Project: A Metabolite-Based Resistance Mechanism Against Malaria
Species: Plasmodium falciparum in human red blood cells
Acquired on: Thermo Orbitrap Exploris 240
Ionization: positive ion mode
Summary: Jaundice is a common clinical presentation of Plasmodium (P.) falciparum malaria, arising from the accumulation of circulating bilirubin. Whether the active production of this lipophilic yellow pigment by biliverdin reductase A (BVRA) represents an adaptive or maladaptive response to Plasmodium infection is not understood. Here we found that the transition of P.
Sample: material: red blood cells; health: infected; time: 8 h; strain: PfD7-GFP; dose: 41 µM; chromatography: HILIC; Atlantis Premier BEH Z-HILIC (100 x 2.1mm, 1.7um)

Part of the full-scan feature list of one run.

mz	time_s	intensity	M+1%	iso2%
167.1539	3	3.7e5	12	-
110.0198	3	3.4e5	-	-
328.9148	3	2.4e5	-	-
89.5065	3	2.2e5	-	-
287.8883	3	2.2e5	-	-
115.1227	3	1.9e5	-	-
74.0976	3	1.3e5	-	-
75.0933	3	8.5e4	-	-
182.1648	3	5.8e4	-	-
393.3383	9	1.2e5	-	-
259.1225	29	6.3e4	-	-
273.1381	31	1.2e5	-	-
707.4895	43	1.6e5	40	-
721.5052	43	1.1e5	50	-
776.2303	43	7.6e4	-	-
680.4787	44	5.2e5	40	11
663.4521	44	2.6e5	51	13
554.1748	44	2.6e5	46	24
628.1933	44	2.1e5	56	39
702.2119	44	1.3e5	62	44
750.4052	44	9.2e4	49	40
371.1004	44	7.4e4	-	-
585.2693	44	2.2e5	38	-
84.0805	44	1.7e5	-	-
601.4382	44	7.1e4	46	-
637.4670	44	6.9e4	85	-
615.4536	44	6.6e4	56	-
593.4409	44	6.4e4	-	-
370.2945	44	6.4e4	-	-
477.3574	44	6.3e4	-	-
463.1297	44	6.2e4	-	-
659.4799	44	5.8e4	70	-
571.4278	44	5.6e4	-	-
499.3710	44	5.5e4	-	-
556.4407	45	5.4e5	28	-
380.3363	45	5.1e5	23	-
600.4668	45	3.7e5	37	-
333.2993	45	3.2e5	19	-
394.3520	45	3.1e5	28	-
644.4930	45	2.7e5	35	-
438.3780	45	2.6e5	22	-
452.3937	45	2.5e5	25	-
496.4198	45	2.4e5	27	-
408.3676	45	2.3e5	27	-
482.4042	45	2.1e5	24	-
526.4303	45	2.0e5	34	-
378.3570	45	2.0e5	20	-
540.4459	45	1.9e5	32	-
584.4721	45	1.9e5	25	-
584.2616	45	1.9e5	-	-
688.5190	45	1.8e5	34	-
570.4563	45	1.8e5	31	-
319.2837	45	1.7e5	-	-
614.4823	45	1.5e5	28	-
364.3414	45	1.5e5	22	-
628.4980	45	1.3e5	37	-
363.3099	45	1.1e5	-	-
658.5085	45	1.1e5	40	-
732.5452	45	1.1e5	39	-
672.5240	45	1.0e5	-	-
314.2684	45	9.7e4	-	-
470.3494	45	8.6e4	-	-
507.3679	45	8.0e4	47	-
485.3553	45	8.0e4	61	-
702.5348	45	7.8e4	-	-
463.3418	45	7.7e4	66	-
514.3755	45	7.4e4	-	-
342.2633	45	7.2e4	-	-
716.5502	45	6.9e4	-	-
356.2788	45	6.4e4	-	-
623.4514	45	5.9e4	69	-
400.3049	45	5.9e4	-	-
441.3289	45	5.8e4	-	-
492.3627	45	5.7e4	-	-
521.3835	45	5.6e4	-	-
444.3311	45	5.5e4	-	-
377.3254	45	5.5e4	-	-
776.5713	45	5.4e4	-	-
336.3102	46	4.4e5	16	-
308.2789	46	1.1e5	-	-
558.4199	46	1.0e5	23	-
272.2579	46	8.2e4	-	-
291.2525	46	7.9e4	-	-
296.2577	46	7.1e4	-	-
325.2003	46	7.0e4	-	-
274.1461	46	6.8e4	-	-
386.2893	46	5.8e4	-	-
433.1987	46	5.8e4	-	-
358.2582	46	5.7e4	-	-
426.3054	46	5.6e4	-	-
280.2629	46	5.6e4	-	-
352.3051	46	5.5e4	-	-
372.2736	46	5.3e4	-	-
254.1018	47	4.7e5	-	-
500.3783	47	3.2e5	26	-
294.2269	47	2.8e5	-	-
277.2004	47	2.0e5	-	-
432.2372	47	1.8e5	-	-
343.1281	47	1.7e5	18	-
208.0964	47	1.4e5	-	-
